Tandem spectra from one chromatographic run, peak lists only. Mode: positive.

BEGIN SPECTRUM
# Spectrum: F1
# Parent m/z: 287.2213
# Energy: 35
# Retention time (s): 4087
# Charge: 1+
#	m/e	rel_int
1	112.924	9
2	120.050	9
3	174.850	19
4	175.900	13
5	192.021	17
6	205.239	9
7	209.970	14
8	215.196	14
9	218.186	31
10	224.918	9
11	227.106	10
12	232.087	35
13	242.166	9
14	246.993	14
15	253.154	16
16	270.198	46
17	271.072	100
18	273.269	16
END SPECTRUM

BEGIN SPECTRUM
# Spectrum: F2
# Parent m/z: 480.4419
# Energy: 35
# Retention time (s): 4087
#	m/e	rel_int
1	169.135	22
2	175.175	15
3	180.897	18
4	207.106	17
5	283.098	20
6	290.307	20
7	308.811	12
8	368.344	22
9	390.223	13
10	392.328	39
11	421.743	15
12	423.254	21
13	428.466	17
14	444.284	19
15	445.381	26
16	457.326	12
17	462.268	100
18	463.266	80
END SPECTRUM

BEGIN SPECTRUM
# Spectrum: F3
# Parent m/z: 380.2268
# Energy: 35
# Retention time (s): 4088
#	m/e	rel_int
1	144.050	14
2	213.164	8
3	248.241	8
4	266.135	6
5	279.238	7
6	289.273	15
7	311.010	7
8	318.307	8
9	320.065	9
10	321.136	7
11	322.045	20
12	330.288	8
13	339.042	10
14	345.190	22
15	356.332	7
16	361.340	7
17	362.377	100
18	363.131	60
END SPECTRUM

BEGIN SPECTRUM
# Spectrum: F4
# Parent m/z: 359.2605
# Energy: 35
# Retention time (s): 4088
#	m/e	rel_int
1	137.154	5
2	185.223	5
3	219.124	3
4	247.188	6
5	251.118	4
6	299.097	4
7	313.138	13
8	323.271	16
9	323.900	5
10	325.382	3
11	341.242	100
12	342.344	5
13	349.889	5
END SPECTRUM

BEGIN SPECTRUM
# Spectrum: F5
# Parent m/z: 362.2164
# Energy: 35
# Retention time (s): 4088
#	m/e	rel_int
1	123.126	16
2	161.992	19
3	163.912	35
4	170.012	17
5	183.047	47
6	189.129	25
7	213.778	27
8	230.012	26
9	245.002	35
10	278.939	35
11	284.783	22
12	302.305	100
13	305.320	24
14	313.046	20
15	316.969	26
16	333.988	35
17	345.298	54
18	353.792	22
END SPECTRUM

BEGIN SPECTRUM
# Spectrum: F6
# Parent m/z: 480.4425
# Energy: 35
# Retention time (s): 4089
#	m/e	rel_int
1	235.028	39
2	308.053	22
3	337.710	46
4	349.189	17
5	363.654	26
6	378.362	22
7	398.868	27
8	420.386	20
9	422.833	36
10	423.487	18
11	425.203	18
12	426.931	46
13	444.657	46
14	445.498	44
15	461.535	48
16	462.481	100
17	463.238	46
18	470.817	21
END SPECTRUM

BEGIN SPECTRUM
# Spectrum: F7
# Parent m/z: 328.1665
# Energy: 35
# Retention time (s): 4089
#	m/e	rel_int
1	128.981	8
2	131.073	3
3	142.987	4
4	155.045	7
5	169.056	4
6	199.236	5
7	213.041	4
8	227.203	4
9	249.273	8
10	282.188	9
11	286.746	3
12	291.277	10
13	293.185	5
14	297.094	6
15	309.274	100
16	310.203	56
17	311.167	18
18	318.736	3
END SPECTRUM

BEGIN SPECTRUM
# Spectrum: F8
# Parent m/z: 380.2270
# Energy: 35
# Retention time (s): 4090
#	m/e	rel_int
1	161.093	5
2	182.899	4
3	278.272	4
4	285.255	4
5	292.215	7
6	318.268	7
7	326.381	6
8	329.312	10
9	334.245	10
10	336.953	5
11	342.659	5
12	344.421	16
13	345.122	4
14	346.291	4
15	349.276	6
16	361.372	11
17	362.423	100
18	371.346	5
END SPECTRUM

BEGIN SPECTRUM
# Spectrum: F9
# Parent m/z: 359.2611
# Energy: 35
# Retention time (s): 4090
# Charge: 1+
#	m/e	rel_int
1	150.939	3
2	197.138	8
3	247.138	7
4	260.992	3
5	270.958	4
6	299.344	4
7	316.055	3
8	323.329	19
9	328.006	3
10	341.281	100
END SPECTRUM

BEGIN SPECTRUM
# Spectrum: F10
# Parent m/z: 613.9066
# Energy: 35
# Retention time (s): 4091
#	m/e	rel_int
1	267.054	18
2	297.189	22
3	307.310	25
4	337.410	24
5	357.203	25
6	358.227	28
7	385.384	29
8	393.364	35
9	430.152	100
10	481.353	22
11	482.143	25
12	496.339	25
13	511.385	19
14	539.367	26
15	551.275	34
16	552.924	20
17	569.411	66
18	595.440	85
END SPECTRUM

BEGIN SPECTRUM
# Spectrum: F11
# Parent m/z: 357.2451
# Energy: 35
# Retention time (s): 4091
#	m/e	rel_int
1	245.295	5
2	263.227	5
3	311.159	3
4	321.247	6
5	339.262	100
END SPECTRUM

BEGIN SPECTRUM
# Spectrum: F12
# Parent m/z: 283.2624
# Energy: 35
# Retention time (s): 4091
#	m/e	rel_int
1	95.029	23
2	109.059	22
3	110.959	7
4	121.130	8
5	123.114	12
6	134.970	15
7	137.114	7
8	148.992	10
9	151.008	12
10	162.954	5
11	164.982	5
12	191.169	5
13	195.209	7
14	225.087	7
15	237.175	7
16	247.308	47
17	265.128	100
18	267.046	10
END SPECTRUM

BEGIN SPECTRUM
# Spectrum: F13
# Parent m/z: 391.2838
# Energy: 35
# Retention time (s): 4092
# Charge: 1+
#	m/e	rel_int
1	148.919	100
2	150.002	64
3	166.937	40
4	168.020	14
5	278.844	32
6	279.963	23
7	298.691	6
8	335.035	5
9	336.258	4
10	340.026	5
11	341.276	7
12	343.422	9
13	348.377	7
14	356.794	8
15	361.091	10
16	364.325	9
17	374.237	37
18	375.078	15
END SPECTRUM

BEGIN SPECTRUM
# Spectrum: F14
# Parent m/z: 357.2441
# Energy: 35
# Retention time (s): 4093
#	m/e	rel_int
1	263.256	3
2	321.280	5
3	339.235	100
END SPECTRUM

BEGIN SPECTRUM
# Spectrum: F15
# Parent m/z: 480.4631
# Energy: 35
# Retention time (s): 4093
#	m/e	rel_int
1	179.162	7
2	193.074	8
3	223.017	13
4	231.172	8
5	264.093	8
6	292.990	11
7	391.142	28
8	392.162	10
9	418.415	10
10	420.388	18
11	422.178	13
12	423.352	12
13	430.844	19
14	434.375	18
15	435.050	23
16	438.897	23
17	462.519	85
18	463.294	100
END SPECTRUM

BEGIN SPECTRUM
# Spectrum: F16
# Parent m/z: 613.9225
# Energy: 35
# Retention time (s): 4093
#	m/e	rel_int
1	267.045	41
2	285.220	27
3	311.215	47
4	327.382	26
5	369.451	39
6	423.019	90
7	424.888	28
8	440.016	39
9	481.133	37
10	495.889	27
11	525.382	33
12	559.577	93
13	579.419	25
14	580.493	30
15	581.352	47
16	593.427	32
17	595.398	100
18	596.375	57
END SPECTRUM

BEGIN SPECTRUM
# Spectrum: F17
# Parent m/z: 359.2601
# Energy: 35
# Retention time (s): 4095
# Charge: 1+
#	m/e	rel_int
1	251.257	9
2	271.225	4
3	285.137	4
4	306.284	5
5	313.063	3
6	315.203	7
7	323.308	20
8	341.225	100
9	342.159	9
END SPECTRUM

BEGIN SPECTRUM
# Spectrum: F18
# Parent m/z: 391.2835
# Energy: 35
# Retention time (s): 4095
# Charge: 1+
#	m/e	rel_int
1	120.988	6
2	122.967	6
3	148.951	100
4	150.007	61
5	167.050	14
6	167.985	11
7	193.120	6
8	278.263	5
9	279.001	19
10	279.909	38
11	296.186	6
12	334.343	5
13	341.341	5
14	343.393	7
15	349.354	7
16	356.967	6
17	374.393	30
18	375.337	24
END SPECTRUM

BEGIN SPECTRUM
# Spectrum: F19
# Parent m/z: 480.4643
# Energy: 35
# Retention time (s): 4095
#	m/e	rel_int
1	180.989	8
2	315.241	8
3	320.328	7
4	325.157	28
5	333.966	9
6	364.362	7
7	365.362	8
8	392.431	9
9	395.348	8
10	399.052	8
11	400.143	11
12	421.091	10
13	423.113	12
14	430.113	7
15	437.099	7
16	444.976	33
17	462.210	100
18	463.280	65
END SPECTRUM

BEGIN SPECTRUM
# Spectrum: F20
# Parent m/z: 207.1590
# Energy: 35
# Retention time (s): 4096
#	m/e	rel_int
1	88.934	16
2	132.991	48
3	144.959	28
4	149.098	4
5	151.018	100
6	161.098	3
7	189.112	13
END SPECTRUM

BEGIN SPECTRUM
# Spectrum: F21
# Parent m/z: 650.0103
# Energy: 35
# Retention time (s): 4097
#	m/e	rel_int
1	211.100	21
2	267.233	21
3	280.306	19
4	323.132	24
5	331.144	20
6	379.433	51
7	401.023	23
8	452.271	17
9	535.612	25
10	538.322	20
11	549.590	37
12	589.624	25
13	591.335	45
14	592.534	18
15	594.045	31
16	613.446	35
17	631.098	79
18	632.219	100
END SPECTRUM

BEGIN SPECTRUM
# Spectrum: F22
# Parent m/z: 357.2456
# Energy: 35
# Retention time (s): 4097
#	m/e	rel_int
1	210.191	3
2	245.285	3
3	321.281	11
4	339.265	100
END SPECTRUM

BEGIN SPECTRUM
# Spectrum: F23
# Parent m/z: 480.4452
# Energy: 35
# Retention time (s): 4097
#	m/e	rel_int
1	139.101	9
2	249.268	13
3	270.276	9
4	291.077	14
5	314.245	23
6	320.236	10
7	336.237	11
8	361.360	24
9	374.206	12
10	385.011	10
11	417.161	11
12	420.230	29
13	422.494	27
14	423.278	22
15	424.083	10
16	444.922	17
17	462.442	100
18	463.268	56
END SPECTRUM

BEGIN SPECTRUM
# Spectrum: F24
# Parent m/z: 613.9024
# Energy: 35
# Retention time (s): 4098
#	m/e	rel_int
1	253.074	39
2	299.026	42
3	308.990	51
4	325.088	100
5	335.081	39
6	339.099	43
7	351.312	60
8	425.356	32
9	441.345	70
10	514.323	42
11	526.385	76
12	551.616	49
13	553.427	65
14	559.218	33
15	577.101	54
16	577.877	33
17	581.449	41
18	595.093	76
END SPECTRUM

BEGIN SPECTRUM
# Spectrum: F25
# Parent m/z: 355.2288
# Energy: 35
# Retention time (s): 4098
#	m/e	rel_int
1	261.293	4
2	267.041	6
3	313.372	10
4	314.162	11
5	331.144	4
6	337.264	100
END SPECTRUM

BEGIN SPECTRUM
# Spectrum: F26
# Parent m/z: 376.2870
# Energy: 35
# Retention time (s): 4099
#	m/e	rel_int
1	113.005	12
2	143.100	11
3	168.985	5
4	176.074	7
5	213.069	5
6	218.244	7
7	241.259	7
8	261.108	10
9	298.994	8
10	317.320	6
11	318.314	6
12	325.372	5
13	327.204	17
14	331.377	10
15	334.898	13
16	341.197	40
17	358.124	95
18	359.064	100
END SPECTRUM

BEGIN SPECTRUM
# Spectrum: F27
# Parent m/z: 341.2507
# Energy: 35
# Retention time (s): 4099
#	m/e	rel_int
1	247.235	7
2	323.233	100
END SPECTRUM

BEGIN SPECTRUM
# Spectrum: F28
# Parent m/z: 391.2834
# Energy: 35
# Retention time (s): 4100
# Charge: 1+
#	m/e	rel_int
1	123.019	9
2	149.012	100
3	150.042	67
4	167.060	36
5	168.000	13
6	210.837	8
7	240.732	5
8	273.135	9
9	279.125	21
10	280.027	32
11	334.302	10
12	335.026	7
13	336.190	11
14	343.154	18
15	357.322	6
16	374.230	25
17	375.086	21
18	383.292	7
END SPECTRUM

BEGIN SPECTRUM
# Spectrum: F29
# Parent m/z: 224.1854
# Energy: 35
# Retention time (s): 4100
#	m/e	rel_int
1	182.907	100
2	200.913	8
3	206.238	7
4	207.060	77
5	208.063	26
6	210.098	4
END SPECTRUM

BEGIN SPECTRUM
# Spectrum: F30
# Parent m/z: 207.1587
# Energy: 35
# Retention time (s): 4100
#	m/e	rel_int
1	88.926	17
2	133.032	58
3	145.021	29
4	151.087	100
5	179.001	3
6	189.179	14
END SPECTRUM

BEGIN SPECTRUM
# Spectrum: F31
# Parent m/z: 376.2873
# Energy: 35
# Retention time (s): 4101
#	m/e	rel_int
1	126.876	15
2	139.072	12
3	211.891	19
4	241.069	7
5	257.152	16
6	286.084	7
7	287.215	9
8	313.061	9
9	330.166	12
10	333.319	9
11	335.144	20
12	338.284	9
13	340.396	14
14	341.306	32
15	358.008	100
16	358.792	58
17	359.398	41
18	366.878	6
END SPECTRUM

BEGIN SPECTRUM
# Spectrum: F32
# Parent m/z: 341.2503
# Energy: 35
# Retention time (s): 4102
#	m/e	rel_int
1	305.230	5
2	323.245	100
END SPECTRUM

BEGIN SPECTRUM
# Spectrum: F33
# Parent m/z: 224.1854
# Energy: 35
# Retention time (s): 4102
#	m/e	rel_int
1	182.857	100
2	206.090	10
3	207.084	80
4	208.056	22
END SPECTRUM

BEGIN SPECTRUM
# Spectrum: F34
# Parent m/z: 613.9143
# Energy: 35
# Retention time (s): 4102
#	m/e	rel_int
1	197.789	52
2	283.121	42
3	325.253	45
4	327.320	100
5	363.296	38
6	367.125	87
7	369.232	46
8	377.353	40
9	397.156	39
10	425.101	43
11	439.343	72
12	467.407	46
13	480.743	40
14	481.407	47
15	539.181	68
16	571.255	87
17	579.326	91
18	595.646	98
END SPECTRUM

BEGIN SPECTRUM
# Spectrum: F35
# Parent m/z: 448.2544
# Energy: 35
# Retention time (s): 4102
#	m/e	rel_int
1	141.138	15
2	153.149	17
3	168.981	16
4	191.905	22
5	205.029	18
6	291.185	14
7	305.321	14
8	312.856	16
9	314.109	13
10	350.994	21
11	360.350	13
12	399.217	18
13	402.338	17
14	412.295	28
15	413.080	19
16	418.022	17
17	430.204	100
18	430.957	24
END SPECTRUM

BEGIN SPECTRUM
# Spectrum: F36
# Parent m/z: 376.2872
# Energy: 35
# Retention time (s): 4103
#	m/e	rel_int
1	111.141	18
2	157.104	8
3	227.110	28
4	235.245	12
5	258.019	10
6	283.142	10
7	288.285	9
8	298.695	12
9	305.290	10
10	312.860	26
11	317.780	11
12	330.357	15
13	340.692	25
14	341.375	25
15	349.240	13
16	357.732	25
17	358.437	100
18	359.274	49
END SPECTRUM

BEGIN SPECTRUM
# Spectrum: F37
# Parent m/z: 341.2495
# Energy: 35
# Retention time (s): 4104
#	m/e	rel_int
1	247.087	4
2	323.237	100
END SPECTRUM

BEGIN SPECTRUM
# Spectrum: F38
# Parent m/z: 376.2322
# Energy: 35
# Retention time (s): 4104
#	m/e	rel_int
1	113.142	10
2	175.114	8
3	211.162	6
4	221.168	10
5	243.090	6
6	281.055	21
7	293.166	24
8	316.884	8
9	319.190	8
10	325.364	11
11	333.201	8
12	334.913	12
13	340.058	15
14	340.776	20
15	347.431	6
16	354.876	10
17	358.412	100
18	359.263	35
END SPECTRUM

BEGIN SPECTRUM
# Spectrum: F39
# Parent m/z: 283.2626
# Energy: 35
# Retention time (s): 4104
#	m/e	rel_int
1	83.051	7
2	95.042	18
3	96.996	7
4	100.048	9
5	109.023	11
6	121.028	7
7	122.976	11
8	135.116	25
9	149.040	29
10	163.123	8
11	191.178	13
12	237.258	7
13	241.132	8
14	241.889	7
15	247.278	34
16	265.220	100
17	267.088	10
18	268.057	6
END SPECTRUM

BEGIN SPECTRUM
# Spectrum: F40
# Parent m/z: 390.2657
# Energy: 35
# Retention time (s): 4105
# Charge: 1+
#	m/e	rel_int
1	128.015	8
2	153.074	6
3	169.023	6
4	223.102	6
5	223.845	5
6	249.218	5
7	278.265	8
8	303.305	5
9	314.169	5
10	327.068	12
11	341.196	74
12	342.386	10
13	347.380	7
14	349.267	12
15	355.044	21
16	359.113	15
17	371.791	11
18	372.919	100
END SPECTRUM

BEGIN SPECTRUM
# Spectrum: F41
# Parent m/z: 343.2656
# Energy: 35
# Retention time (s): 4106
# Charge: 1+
#	m/e	rel_int
1	307.195	5
2	325.199	100
END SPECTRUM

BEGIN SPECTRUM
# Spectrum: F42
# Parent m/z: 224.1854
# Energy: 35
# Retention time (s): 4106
#	m/e	rel_int
1	182.917	100
2	200.818	6
3	206.247	11
4	207.081	69
5	208.049	22
END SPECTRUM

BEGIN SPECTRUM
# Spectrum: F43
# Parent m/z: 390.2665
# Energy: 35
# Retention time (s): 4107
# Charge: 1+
#	m/e	rel_int
1	123.057	15
2	145.034	8
3	157.105	14
4	177.048	9
5	251.158	8
6	261.034	7
7	269.190	8
8	272.852	7
9	295.179	16
10	312.991	15
11	323.330	13
12	327.157	10
13	341.325	100
14	354.927	48
15	358.967	43
16	370.360	9
17	372.262	92
18	373.019	28
END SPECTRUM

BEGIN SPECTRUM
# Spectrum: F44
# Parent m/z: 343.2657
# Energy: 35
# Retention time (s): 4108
#	m/e	rel_int
1	307.307	4
2	325.231	100
END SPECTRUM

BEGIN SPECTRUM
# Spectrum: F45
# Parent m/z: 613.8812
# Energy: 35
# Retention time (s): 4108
#	m/e	rel_int
1	297.332	28
2	312.721	23
3	322.327	22
4	341.141	19
5	349.303	38
6	351.406	36
7	367.328	30
8	421.486	19
9	441.409	34
10	453.410	34
11	481.419	31
12	506.094	20
13	539.270	28
14	552.182	20
15	553.354	20
16	579.467	32
17	595.190	100
18	596.254	39
END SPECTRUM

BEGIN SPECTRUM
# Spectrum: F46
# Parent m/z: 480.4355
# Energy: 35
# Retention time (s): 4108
#	m/e	rel_int
1	170.961	19
2	182.876	17
3	193.093	13
4	204.992	15
5	209.263	17
6	212.005	15
7	308.009	14
8	310.904	29
9	351.255	27
10	352.231	22
11	361.315	16
12	364.090	24
13	380.465	26
14	397.309	37
15	435.198	13
16	436.535	22
17	462.460	100
18	463.243	69
END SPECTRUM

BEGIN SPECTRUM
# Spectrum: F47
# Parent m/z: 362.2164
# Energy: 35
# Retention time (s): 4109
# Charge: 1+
#	m/e	rel_int
1	123.082	26
2	169.086	11
3	183.094	9
4	203.236	8
5	226.830	7
6	233.898	15
7	299.255	13
8	302.147	7
9	303.935	11
10	312.321	13
11	313.383	14
12	316.088	10
13	318.343	13
14	326.266	12
15	327.158	12
16	344.419	100
17	345.190	19
18	353.962	9
END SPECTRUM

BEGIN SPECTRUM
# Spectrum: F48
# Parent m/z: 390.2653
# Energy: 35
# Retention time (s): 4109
#	m/e	rel_int
1	150.953	4
2	249.191	8
3	267.097	6
4	298.910	4
5	301.168	8
6	312.829	8
7	323.314	6
8	330.047	5
9	333.354	11
10	337.150	4
11	338.414	4
12	341.202	100
13	348.723	7
14	355.148	20
15	358.949	11
16	372.237	21
17	373.091	34
18	381.677	8
END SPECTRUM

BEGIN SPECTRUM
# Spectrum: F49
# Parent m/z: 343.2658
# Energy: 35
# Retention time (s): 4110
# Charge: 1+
#	m/e	rel_int
1	307.191	5
2	325.240	100
END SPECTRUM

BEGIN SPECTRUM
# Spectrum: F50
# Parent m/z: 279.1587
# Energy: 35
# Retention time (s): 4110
#	m/e	rel_int
1	94.914	5
2	138.910	7
3	148.988	38
4	179.057	5
5	191.150	6
6	192.990	35
7	200.997	9
8	204.876	100
9	207.022	9
10	219.081	8
11	221.060	53
12	232.966	7
13	235.039	66
14	236.242	4
15	237.025	5
16	243.290	10
17	261.114	37
18	263.242	9
END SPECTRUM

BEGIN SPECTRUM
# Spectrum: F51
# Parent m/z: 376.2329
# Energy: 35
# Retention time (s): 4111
#	m/e	rel_int
1	113.076	74
2	120.947	77
3	122.942	58
4	157.050	34
5	176.135	32
6	223.203	34
7	259.280	36
8	262.286	38
9	270.105	40
10	294.116	45
11	312.936	30
12	330.122	30
13	334.772	43
14	340.716	47
15	344.783	38
16	359.423	100
17	367.438	32
18	372.218	42
END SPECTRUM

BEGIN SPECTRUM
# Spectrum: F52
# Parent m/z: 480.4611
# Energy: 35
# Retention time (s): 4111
#	m/e	rel_int
1	166.989	15
2	265.151	13
3	266.722	14
4	282.335	28
5	289.348	14
6	291.068	19
7	298.963	20
8	319.057	14
9	364.289	23
10	405.228	14
11	406.397	32
12	420.287	41
13	421.092	12
14	422.202	25
15	438.792	18
16	444.152	27
17	462.400	100
18	463.489	39
END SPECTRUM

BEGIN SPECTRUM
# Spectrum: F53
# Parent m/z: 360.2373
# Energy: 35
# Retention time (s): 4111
#	m/e	rel_int
1	113.085	5
2	142.961	19
3	159.108	9
4	164.936	11
5	178.980	5
6	186.997	7
7	193.023	10
8	195.048	5
9	225.232	9
10	270.889	8
11	285.921	5
12	286.987	6
13	311.281	12
14	324.738	52
15	328.869	11
16	333.847	8
17	342.215	100
18	343.068	39
END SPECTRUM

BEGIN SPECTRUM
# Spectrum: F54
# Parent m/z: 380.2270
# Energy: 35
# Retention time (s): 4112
#	m/e	rel_int
1	125.031	7
2	196.995	5
3	210.236	5
4	232.169	6
5	250.257	5
6	252.126	5
7	283.253	8
8	297.966	4
9	303.291	8
10	315.931	9
11	318.263	4
12	322.162	20
13	323.160	6
14	328.716	6
15	337.963	7
16	345.039	18
17	362.225	100
18	363.223	11
END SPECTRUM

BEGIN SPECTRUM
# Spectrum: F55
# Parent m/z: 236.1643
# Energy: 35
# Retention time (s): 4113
#	m/e	rel_int
1	151.060	9
2	166.028	100
3	221.091	3
END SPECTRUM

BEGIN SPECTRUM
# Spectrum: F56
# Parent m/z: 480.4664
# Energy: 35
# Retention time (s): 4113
#	m/e	rel_int
1	182.942	13
2	213.269	10
3	252.222	8
4	258.808	9
5	308.192	8
6	338.199	9
7	349.277	16
8	381.723	19
9	391.359	11
10	392.079	8
11	393.127	21
12	420.229	18
13	422.376	10
14	424.059	7
15	443.810	11
16	462.260	100
17	465.492	9
18	469.063	10
END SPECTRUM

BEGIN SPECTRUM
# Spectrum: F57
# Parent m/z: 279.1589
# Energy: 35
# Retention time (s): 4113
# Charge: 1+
#	m/e	rel_int
1	123.106	13
2	139.068	15
3	147.056	21
4	149.073	56
5	187.215	18
6	193.010	66
7	201.072	25
8	204.886	87
9	207.023	20
10	209.216	15
11	219.163	24
12	221.047	85
13	223.162	23
14	235.057	100
15	237.298	16
16	261.230	84
17	263.132	68
18	279.157	26
END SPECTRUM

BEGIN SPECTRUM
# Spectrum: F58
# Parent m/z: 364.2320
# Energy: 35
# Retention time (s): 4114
#	m/e	rel_int
1	123.067	25
2	159.053	6
3	168.891	13
4	187.080	6
5	223.973	10
6	241.077	6
7	248.272	10
8	250.062	9
9	259.083	11
10	261.137	6
11	299.160	7
12	300.981	6
13	310.150	5
14	322.805	10
15	328.701	21
16	329.348	6
17	346.350	100
18	347.346	25
END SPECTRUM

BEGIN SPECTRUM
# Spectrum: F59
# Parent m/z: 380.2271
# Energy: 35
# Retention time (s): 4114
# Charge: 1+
#	m/e	rel_int
1	124.099	4
2	171.192	6
3	194.199	8
4	266.286	4
5	278.234	8
6	284.781	6
7	292.223	6
8	319.244	13
9	322.284	10
10	329.040	4
11	331.181	5
12	333.871	5
13	335.033	5
14	338.394	7
15	349.120	5
16	362.103	100
17	363.149	32
18	371.744	15
END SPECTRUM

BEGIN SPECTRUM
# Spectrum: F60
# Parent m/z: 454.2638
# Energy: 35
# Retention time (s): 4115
#	m/e	rel_int
1	171.130	8
2	251.114	8
3	270.187	6
4	293.299	8
5	338.219	17
6	356.156	10
7	365.775	8
8	376.254	7
9	380.081	8
10	390.684	9
11	391.918	8
12	400.043	9
13	402.930	11
14	408.229	9
15	418.822	15
16	426.140	10
17	436.216	100
18	437.217	15
END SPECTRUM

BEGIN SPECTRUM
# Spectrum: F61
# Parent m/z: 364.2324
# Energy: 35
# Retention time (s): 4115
#	m/e	rel_int
1	153.026	4
2	155.885	4
3	219.021	6
4	223.192	5
5	231.294	3
6	239.883	5
7	243.141	5
8	261.161	5
9	265.897	9
10	274.084	4
11	287.091	15
12	303.136	6
13	319.672	17
14	338.214	11
15	346.142	100
16	346.918	24
17	355.022	6
END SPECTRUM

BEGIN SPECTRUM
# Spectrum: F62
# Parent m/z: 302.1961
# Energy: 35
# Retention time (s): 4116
#	m/e	rel_int
1	95.027	3
2	97.008	10
3	99.062	4
4	157.019	4
5	167.053	5
6	169.011	3
7	253.070	6
8	256.745	3
9	260.048	3
10	260.977	3
11	267.075	12
12	271.199	7
13	284.918	100
END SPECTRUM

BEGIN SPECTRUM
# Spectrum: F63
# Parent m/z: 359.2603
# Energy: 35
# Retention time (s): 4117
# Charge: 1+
#	m/e	rel_int
1	243.231	3
2	251.253	4
3	255.306	4
4	298.947	5
5	313.241	4
6	315.029	4
7	323.116	16
8	341.241	100
9	342.103	6
END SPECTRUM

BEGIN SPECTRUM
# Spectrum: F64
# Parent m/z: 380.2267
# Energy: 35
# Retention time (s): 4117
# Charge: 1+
#	m/e	rel_int
1	122.967	22
2	141.067	17
3	207.076	58
4	238.742	18
5	266.009	32
6	288.349	21
7	291.266	17
8	292.292	82
9	317.272	33
10	318.378	40
11	321.169	31
12	325.356	16
13	335.072	19
14	344.302	100
15	352.055	20
16	361.711	76
17	363.388	57
18	365.360	31
END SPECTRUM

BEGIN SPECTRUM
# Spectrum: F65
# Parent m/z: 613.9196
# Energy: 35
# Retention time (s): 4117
#	m/e	rel_int
1	251.122	41
2	349.150	36
3	351.203	36
4	395.312	36
5	421.366	75
6	425.266	37
7	483.398	41
8	494.542	37
9	525.239	50
10	539.271	77
11	548.972	59
12	550.075	70
13	553.547	67
14	567.314	98
15	568.090	37
16	592.693	71
17	595.205	100
18	596.276	49
END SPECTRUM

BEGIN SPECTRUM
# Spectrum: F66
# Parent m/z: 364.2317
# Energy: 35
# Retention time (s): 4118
#	m/e	rel_int
1	110.957	7
2	113.063	8
3	138.906	11
4	143.147	8
5	156.981	7
6	165.100	9
7	167.180	10
8	248.212	13
9	253.037	6
10	262.810	15
11	271.130	10
12	287.041	13
13	290.354	10
14	305.316	7
15	318.059	8
16	322.142	10
17	346.304	100
18	347.323	33
END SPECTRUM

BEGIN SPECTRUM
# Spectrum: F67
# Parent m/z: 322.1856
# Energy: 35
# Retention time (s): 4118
#	m/e	rel_int
1	98.930	11
2	110.978	15
3	114.954	9
4	115.948	8
5	125.000	5
6	133.125	11
7	156.888	8
8	192.233	6
9	250.190	7
10	266.281	5
11	268.841	12
12	276.100	16
13	278.210	15
14	280.815	14
15	285.920	19
16	286.771	15
17	304.090	100
18	305.035	23
END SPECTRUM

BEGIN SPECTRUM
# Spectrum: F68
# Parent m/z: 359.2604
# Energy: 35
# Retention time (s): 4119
#	m/e	rel_int
1	137.030	5
2	251.297	9
3	271.091	8
4	276.007	4
5	279.976	4
6	287.108	4
7	301.008	3
8	313.184	18
9	315.241	6
10	323.221	12
11	336.079	3
12	341.313	100
13	342.376	7
END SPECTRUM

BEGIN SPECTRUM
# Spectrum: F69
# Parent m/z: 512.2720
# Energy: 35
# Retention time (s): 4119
#	m/e	rel_int
1	208.783	21
2	221.143	8
3	253.296	16
4	266.267	14
5	284.186	9
6	307.176	18
7	314.304	16
8	342.000	17
9	359.149	10
10	424.157	8
11	451.176	22
12	465.983	24
13	471.079	13
14	475.311	15
15	475.990	17
16	476.837	10
17	494.384	100
18	495.056	15
END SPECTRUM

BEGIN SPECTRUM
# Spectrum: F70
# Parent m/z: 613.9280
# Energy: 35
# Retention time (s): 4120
#	m/e	rel_int
1	223.201	14
2	325.203	13
3	358.960	15
4	367.237	17
5	369.337	19
6	379.308	26
7	409.496	22
8	421.234	17
9	451.207	24
10	483.283	32
11	515.372	23
12	544.509	17
13	546.873	15
14	553.011	16
15	568.312	30
16	594.661	18
17	595.389	100
18	596.320	29
END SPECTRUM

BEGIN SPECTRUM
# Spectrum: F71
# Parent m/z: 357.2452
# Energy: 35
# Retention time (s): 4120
#	m/e	rel_int
1	209.164	5
2	263.325	4
3	321.346	10
4	339.300	100
END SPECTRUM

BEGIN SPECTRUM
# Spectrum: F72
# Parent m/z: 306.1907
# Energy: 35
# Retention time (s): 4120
#	m/e	rel_int
1	112.840	34
2	122.089	11
3	122.993	8
4	137.037	5
5	157.002	6
6	194.176	6
7	200.916	5
8	204.227	8
9	229.019	8
10	256.927	18
11	260.126	27
12	265.242	25
13	271.127	15
14	277.242	6
15	277.948	7
16	281.880	6
17	288.151	95
18	289.113	100
END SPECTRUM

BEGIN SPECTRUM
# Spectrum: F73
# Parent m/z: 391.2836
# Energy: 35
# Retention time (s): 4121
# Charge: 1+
#	m/e	rel_int
1	148.961	100
2	150.042	64
3	156.982	6
4	159.154	10
5	161.112	6
6	166.943	18
7	168.017	28
8	260.306	6
9	261.004	15
10	278.847	14
11	279.984	40
12	291.271	5
13	319.912	5
14	332.166	9
15	346.993	7
16	372.112	5
17	374.336	34
18	375.141	11
END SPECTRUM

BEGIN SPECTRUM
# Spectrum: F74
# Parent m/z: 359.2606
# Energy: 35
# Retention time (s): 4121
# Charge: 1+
#	m/e	rel_int
1	120.853	3
2	224.254	6
3	239.110	3
4	247.293	8
5	251.300	7
6	253.037	4
7	265.022	5
8	271.267	8
9	298.956	4
10	301.268	12
11	315.101	4
12	318.045	6
13	323.219	14
14	328.172	4
15	341.128	100
16	342.077	5
END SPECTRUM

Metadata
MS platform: LTQ-FT (Thermo Fisher Scientific)
Sample: blank or medium control
Dataset: LC-MS analysis of parsley
